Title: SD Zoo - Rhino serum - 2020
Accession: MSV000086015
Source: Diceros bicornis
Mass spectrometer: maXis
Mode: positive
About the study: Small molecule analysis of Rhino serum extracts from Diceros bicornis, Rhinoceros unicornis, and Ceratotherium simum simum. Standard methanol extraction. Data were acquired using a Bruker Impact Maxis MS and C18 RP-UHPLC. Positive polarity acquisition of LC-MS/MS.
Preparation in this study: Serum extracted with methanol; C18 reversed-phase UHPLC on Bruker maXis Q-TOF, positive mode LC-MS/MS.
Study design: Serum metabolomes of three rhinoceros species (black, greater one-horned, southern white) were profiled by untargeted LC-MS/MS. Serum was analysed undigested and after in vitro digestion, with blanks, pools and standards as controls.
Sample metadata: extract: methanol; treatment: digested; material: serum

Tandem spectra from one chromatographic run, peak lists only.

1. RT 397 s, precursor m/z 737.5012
```text
347.0665 = 13
737.5024 = 999
```

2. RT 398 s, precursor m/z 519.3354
```text
80.9491 = 16
89.0604 = 28
101.0582 = 15
133.0858 = 35
159.1133 = 15
209.1123 = 17
255.1260 = 17
516.3209 = 22
519.3311 = 999
```

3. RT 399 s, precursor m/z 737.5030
```text
89.0607 = 31
103.0739 = 16
123.0446 = 20
177.1141 = 23
287.1299 = 15
349.1583 = 18
419.1920 = 21
702.4398 = 24
737.5011 = 999
```

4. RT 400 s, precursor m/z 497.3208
```text
89.0607 = 74
123.0432 = 33
133.0858 = 66
149.1072 = 38
181.0835 = 34
237.1092 = 71
494.3213 = 188
494.8146 = 50
495.3206 = 83
497.3202 = 999
```

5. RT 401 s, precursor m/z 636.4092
```text
89.0618 = 37
133.0881 = 29
137.0574 = 19
145.1227 = 18
159.1399 = 14
177.1125 = 14
237.1138 = 17
633.3942 = 60
634.3921 = 17
636.4055 = 999
```

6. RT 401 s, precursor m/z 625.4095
```text
393.9703 = 31
413.9763 = 24
455.9857 = 23
475.9929 = 32
477.9903 = 42
540.0065 = 123
541.0077 = 24
558.0168 = 45
622.0285 = 999
623.0305 = 236
```

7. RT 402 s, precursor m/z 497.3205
```text
89.0584 = 40
133.0849 = 38
181.0843 = 42
237.1086 = 42
251.1228 = 31
255.1216 = 35
292.2979 = 38
494.3160 = 184
495.3100 = 34
497.3199 = 999
```

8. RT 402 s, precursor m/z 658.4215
```text
73.0317 = 20
85.0678 = 13
89.0606 = 36
133.0848 = 35
145.1251 = 16
164.1096 = 14
237.1082 = 13
295.1561 = 12
329.1598 = 15
658.4182 = 999
```

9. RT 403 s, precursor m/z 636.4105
```text
89.0599 = 33
101.0628 = 13
109.0738 = 18
121.1016 = 13
123.0414 = 14
133.0867 = 32
177.1100 = 15
633.3795 = 33
634.3856 = 22
636.4056 = 999
```

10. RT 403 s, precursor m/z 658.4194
```text
89.0590 = 18
115.1088 = 17
133.0847 = 24
145.1177 = 19
177.1123 = 24
195.0996 = 21
421.2308 = 20
655.9149 = 18
656.4185 = 18
658.4191 = 999
```

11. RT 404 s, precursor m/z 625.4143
```text
393.9729 = 24
415.9718 = 25
455.9882 = 30
475.9935 = 34
477.9911 = 45
540.0043 = 126
541.0090 = 24
558.0156 = 42
622.0282 = 999
623.0306 = 222
```

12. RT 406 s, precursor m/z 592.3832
```text
89.0614 = 25
103.0768 = 16
131.0895 = 19
133.0849 = 62
137.0572 = 13
145.1239 = 17
147.1009 = 20
371.1651 = 14
589.3762 = 28
592.3793 = 999
```

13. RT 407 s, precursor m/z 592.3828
```text
89.0610 = 53
133.0866 = 50
137.0569 = 12
145.1219 = 9
147.1012 = 14
177.1104 = 9
181.0847 = 12
522.2657 = 10
565.3429 = 10
592.3795 = 999
```

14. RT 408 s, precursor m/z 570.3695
```text
89.0597 = 40
103.0755 = 19
123.0410 = 17
133.0878 = 27
147.1001 = 18
159.1371 = 20
195.0977 = 20
371.1639 = 16
568.6891 = 18
570.3671 = 999
```

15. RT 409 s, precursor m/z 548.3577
```text
89.0608 = 33
101.0971 = 14
103.0761 = 15
133.0873 = 38
371.1695 = 22
468.8178 = 14
489.3545 = 14
545.2829 = 20
545.3447 = 17
548.3533 = 999
```

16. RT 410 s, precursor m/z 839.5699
```text
265.1086 = 23
311.1447 = 18
385.1812 = 23
467.1960 = 26
467.2319 = 20
839.5714 = 999
```

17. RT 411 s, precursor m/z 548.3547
```text
89.0609 = 74
101.0608 = 21
101.0957 = 20
103.0759 = 16
115.1117 = 21
123.0421 = 31
133.0842 = 33
159.1371 = 16
193.0840 = 16
548.3530 = 999
```

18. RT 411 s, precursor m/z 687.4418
```text
89.0586 = 34
123.0413 = 16
133.0865 = 25
145.1230 = 37
147.1001 = 18
177.1106 = 19
207.1005 = 18
468.2146 = 24
684.4248 = 34
687.4405 = 999
```

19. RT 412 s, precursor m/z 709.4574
```text
89.0597 = 33
133.0862 = 35
145.1232 = 27
159.1398 = 26
177.1128 = 22
395.2389 = 20
467.2061 = 41
707.3801 = 21
707.4355 = 34
709.4518 = 999
```

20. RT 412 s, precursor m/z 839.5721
```text
90.0667 = 22
353.1505 = 20
467.2104 = 42
468.2048 = 27
839.5696 = 999
```

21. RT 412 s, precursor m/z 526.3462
```text
89.0607 = 47
103.0783 = 36
133.0880 = 66
145.1243 = 26
198.9622 = 26
311.0985 = 39
355.0847 = 38
467.2139 = 50
524.3278 = 45
526.3458 = 999
```

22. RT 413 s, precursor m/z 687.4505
```text
101.0959 = 16
103.0751 = 18
133.0876 = 17
147.1019 = 17
311.1617 = 13
383.2140 = 13
666.7493 = 14
674.3981 = 18
684.4389 = 21
687.4475 = 999
```

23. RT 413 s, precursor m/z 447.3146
```text
147.1187 = 109
159.1183 = 172
161.1337 = 312
165.0502 = 520
166.0537 = 84
199.1495 = 77
255.2139 = 990
256.2177 = 162
273.2230 = 999
274.2268 = 156
```

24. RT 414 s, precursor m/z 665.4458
```text
89.0618 = 38
101.0971 = 14
103.0778 = 18
133.0891 = 14
147.1044 = 24
159.1409 = 15
209.0842 = 17
662.4319 = 14
663.4319 = 20
665.4418 = 999
```

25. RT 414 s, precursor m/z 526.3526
```text
89.0616 = 37
123.0842 = 30
129.0916 = 21
145.1234 = 25
179.1071 = 23
196.1050 = 19
391.2293 = 23
467.2174 = 37
523.3495 = 31
526.3526 = 999
```

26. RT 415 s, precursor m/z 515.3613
```text
89.0629 = 999
101.1016 = 919
103.0780 = 934
123.0461 = 555
145.1245 = 822
159.1416 = 964
179.1167 = 530
255.1246 = 605
315.1820 = 530
512.3275 = 575
```

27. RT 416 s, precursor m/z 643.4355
```text
89.0625 = 45
103.0795 = 15
133.0893 = 64
159.1434 = 12
186.1292 = 14
191.1305 = 17
249.1151 = 13
263.1014 = 13
640.4182 = 20
643.4289 = 999
```

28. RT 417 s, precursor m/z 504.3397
```text
89.0620 = 69
111.0883 = 31
123.0444 = 35
177.1179 = 33
191.1094 = 27
237.1156 = 28
243.0972 = 33
387.0546 = 27
501.8346 = 34
504.3389 = 999
```

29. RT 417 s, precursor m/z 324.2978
```text
79.0569 = 22
81.0730 = 21
82.0695 = 53
96.0813 = 24
107.0886 = 32
252.2731 = 122
264.2750 = 999
265.2789 = 202
282.2820 = 44
```

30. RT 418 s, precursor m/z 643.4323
```text
103.0787 = 15
133.0896 = 36
147.1049 = 21
177.1164 = 18
345.2457 = 14
561.4108 = 43
562.4183 = 13
640.4266 = 27
640.9195 = 14
643.4285 = 999
```

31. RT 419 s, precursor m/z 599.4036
```text
83.0514 = 15
89.0631 = 37
103.0790 = 49
133.0893 = 34
145.1274 = 18
147.1041 = 17
364.2877 = 31
596.3969 = 67
597.3900 = 37
599.4011 = 999
```

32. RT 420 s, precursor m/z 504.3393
```text
89.0650 = 57
133.0874 = 38
139.0116 = 38
364.2895 = 99
365.2899 = 41
501.3167 = 38
502.3358 = 37
504.3377 = 999
```

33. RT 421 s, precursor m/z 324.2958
```text
82.0674 = 54
96.0828 = 24
252.2728 = 109
264.2732 = 999
265.2766 = 181
282.2838 = 26
```

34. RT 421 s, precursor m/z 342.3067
```text
82.0673 = 40
252.2726 = 117
253.2755 = 21
264.2732 = 999
265.2765 = 198
266.2798 = 20
282.2832 = 32
```

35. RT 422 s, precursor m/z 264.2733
```text
79.0572 = 40
80.0538 = 21
82.0680 = 115
91.0561 = 24
94.0694 = 23
95.0756 = 22
96.0825 = 67
121.1026 = 20
236.2426 = 20
264.2730 = 999
```

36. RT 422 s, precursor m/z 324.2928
```text
82.0667 = 61
93.0720 = 22
95.0861 = 20
96.0817 = 22
252.2703 = 123
264.2708 = 999
265.2733 = 188
282.2823 = 27
```

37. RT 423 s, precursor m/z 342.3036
```text
82.0667 = 24
252.2713 = 107
264.2707 = 999
265.2741 = 193
282.2822 = 28
```

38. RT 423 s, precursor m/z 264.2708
```text
67.0549 = 41
82.0666 = 101
96.0809 = 94
97.0854 = 44
110.0974 = 45
264.2711 = 999
```

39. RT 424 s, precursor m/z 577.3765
```text
89.0592 = 25
103.0760 = 37
115.1128 = 12
133.0856 = 23
181.0830 = 17
380.2478 = 13
429.2774 = 13
575.3793 = 24
577.3741 = 999
```

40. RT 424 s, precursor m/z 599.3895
```text
87.0828 = 22
133.0873 = 27
205.1443 = 22
209.0718 = 20
223.0958 = 22
237.1084 = 37
364.2829 = 24
596.3846 = 364
597.3862 = 108
599.3883 = 999
```

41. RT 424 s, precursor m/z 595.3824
```text
89.0617 = 37
133.0857 = 13
364.2867 = 16
509.2732 = 15
592.3679 = 13
592.6993 = 51
593.0298 = 37
593.3776 = 26
593.7112 = 19
595.3831 = 999
```

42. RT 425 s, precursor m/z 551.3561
```text
89.0606 = 11
179.1041 = 11
199.0914 = 13
351.1762 = 13
364.2831 = 11
465.2428 = 17
548.3552 = 23
548.6816 = 12
549.3482 = 30
551.3560 = 999
```

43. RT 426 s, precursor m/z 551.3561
```text
97.0639 = 21
237.1059 = 35
425.2147 = 31
548.3347 = 21
548.6740 = 73
548.8553 = 37
549.0107 = 29
549.3619 = 34
549.6826 = 23
551.3546 = 999
```

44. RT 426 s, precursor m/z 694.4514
```text
89.0590 = 26
103.0766 = 21
145.1246 = 17
147.0986 = 17
159.1382 = 27
179.0668 = 21
235.1296 = 24
353.1615 = 18
691.4367 = 22
694.4484 = 999
```

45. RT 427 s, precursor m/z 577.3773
```text
129.0908 = 19
133.0850 = 35
159.1470 = 17
165.0482 = 17
349.1992 = 18
574.3729 = 28
575.2563 = 17
575.3577 = 17
575.4199 = 32
577.3728 = 999
```

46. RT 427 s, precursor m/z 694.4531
```text
89.0622 = 27
145.1230 = 33
147.1032 = 22
179.1129 = 17
261.1097 = 24
343.2221 = 17
364.2771 = 17
691.4247 = 24
694.4487 = 999
```

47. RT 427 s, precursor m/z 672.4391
```text
89.0601 = 39
101.0979 = 17
133.0844 = 35
147.0987 = 20
159.1388 = 22
191.1259 = 25
295.1524 = 19
371.1704 = 16
670.3549 = 17
672.4340 = 999
```

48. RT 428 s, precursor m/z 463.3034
```text
165.0474 = 70
171.0637 = 35
179.0670 = 36
181.0810 = 34
337.1659 = 41
378.2022 = 33
460.2943 = 100
460.7965 = 57
461.3226 = 61
463.3022 = 999
```

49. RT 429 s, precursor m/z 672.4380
```text
89.0602 = 32
133.0843 = 35
137.0567 = 18
159.1373 = 41
237.1076 = 21
309.1726 = 19
385.1838 = 20
669.4235 = 17
670.7507 = 36
672.4346 = 999
```

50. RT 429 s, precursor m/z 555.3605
```text
177.1229 = 23
181.0862 = 46
267.1193 = 28
353.1964 = 24
371.2162 = 22
385.1727 = 26
552.3592 = 105
552.8524 = 32
553.3576 = 53
555.3608 = 999
```

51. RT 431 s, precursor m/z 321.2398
```text
79.0552 = 73
82.0663 = 113
95.0843 = 74
96.0815 = 53
109.1042 = 57
119.0870 = 52
252.2669 = 133
264.2674 = 999
265.0994 = 52
265.2724 = 54
```

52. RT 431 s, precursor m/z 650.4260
```text
89.0597 = 22
133.0888 = 21
147.1015 = 17
159.1381 = 20
203.1656 = 16
205.1462 = 15
251.0874 = 19
349.1591 = 18
647.4130 = 17
650.4210 = 999
```

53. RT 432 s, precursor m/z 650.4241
```text
89.0606 = 12
133.0858 = 31
137.0599 = 19
147.1022 = 14
159.1373 = 19
323.1419 = 24
325.1651 = 14
345.2421 = 13
647.4200 = 22
650.4214 = 999
```

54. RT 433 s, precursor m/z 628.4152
```text
103.0772 = 27
133.0869 = 33
186.1341 = 21
211.0962 = 24
237.1132 = 23
311.1460 = 24
625.0416 = 28
625.4025 = 22
626.7240 = 55
628.4079 = 999
```

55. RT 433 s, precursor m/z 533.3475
```text
89.0607 = 46
97.0655 = 38
115.0740 = 60
123.0436 = 45
181.0827 = 38
211.0967 = 50
530.3407 = 46
531.3086 = 54
531.3855 = 473
533.3459 = 999
```

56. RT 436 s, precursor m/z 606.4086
```text
89.0607 = 999
103.0748 = 767
123.0401 = 555
129.0918 = 465
133.0878 = 751
181.0817 = 449
209.0766 = 513
249.1419 = 550
317.1963 = 534
603.3884 = 545
```

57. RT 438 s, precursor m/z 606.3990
```text
133.0866 = 41
177.1116 = 25
249.1449 = 19
311.1438 = 20
343.2277 = 31
603.3793 = 21
606.3952 = 999
```

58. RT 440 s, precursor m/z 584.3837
```text
89.0607 = 42
103.0794 = 37
181.0836 = 44
217.1284 = 26
223.0907 = 27
293.1337 = 24
581.2514 = 49
582.2681 = 37
582.7060 = 56
584.3846 = 999
```

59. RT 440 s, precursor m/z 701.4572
```text
89.0606 = 51
101.0977 = 36
147.0979 = 44
177.1112 = 41
237.1080 = 42
251.1264 = 30
255.1138 = 33
271.1215 = 31
699.4490 = 73
701.4555 = 999
```

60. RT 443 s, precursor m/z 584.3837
```text
133.0846 = 56
139.0781 = 56
159.1366 = 39
207.1013 = 57
323.1468 = 45
549.3565 = 44
558.0294 = 34
581.2507 = 84
582.2494 = 65
584.3829 = 999
```
